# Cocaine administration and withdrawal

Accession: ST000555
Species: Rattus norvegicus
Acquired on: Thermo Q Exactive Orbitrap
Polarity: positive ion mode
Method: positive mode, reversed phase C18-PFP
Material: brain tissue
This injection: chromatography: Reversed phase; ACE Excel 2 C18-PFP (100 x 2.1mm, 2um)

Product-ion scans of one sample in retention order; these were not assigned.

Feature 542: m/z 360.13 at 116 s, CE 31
- 198.11 999
- 180.11 31

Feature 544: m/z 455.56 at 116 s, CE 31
- 185.12 999
- 436.66 744
- 157.22 509
- 265.22 489
- 442.04 457
- 437.34 453
- 271.19 396
- 445.73 343
- 337.78 293
- 373.97 279
- 293.09 269
- 156.09 215
- 280.16 179
- 420.71 172
- 223.10 168
- 409.45 145
- 427.84 137
- 412.95 136
- 430.18 128
- 382.04 126
- 443.44 125
- 251.08 113
- 336.23 111
- 364.11 104
- 407.55 99
- 442.77 88
- 444.11 82
- 438.37 79
- 421.37 76
- 448.07 73
- 266.26 65
- 412.00 65
- 280.79 61
- 439.28 59
- 335.26 59
- 319.14 56

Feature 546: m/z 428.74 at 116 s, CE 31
- 347.67 999

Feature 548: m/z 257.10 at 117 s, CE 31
- 223.69 999
- 193.26 467
- 238.28 242
- 123.22 94
- 210.27 66
- 164.78 45
- 173.26 40
- 239.16 36
- 143.20 34

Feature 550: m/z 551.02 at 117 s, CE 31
- 389.04 999
- 196.05 287
- 330.22 81
- 198.07 56
- 192.14 47

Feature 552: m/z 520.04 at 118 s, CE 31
- 196.09 999
- 357.98 278

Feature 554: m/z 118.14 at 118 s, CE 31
- 72.10 999

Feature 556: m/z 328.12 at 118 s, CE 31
- 310.14 999

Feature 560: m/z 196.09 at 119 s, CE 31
- 163.94 999
- 121.04 639
- 168.06 522
- 133.10 129
- 89.09 129
- 181.17 88
- 177.08 75
- 169.13 49
- 178.12 48
- 70.08 46
- 151.16 32

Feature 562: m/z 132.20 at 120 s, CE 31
- 86.15 999

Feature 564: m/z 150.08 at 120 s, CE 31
- 132.91 999
- 121.01 277
- 131.10 70
- 123.09 52
- 122.11 33
- 104.07 30

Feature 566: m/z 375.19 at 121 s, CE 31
- 358.04 999
- 340.14 651
- 357.21 229
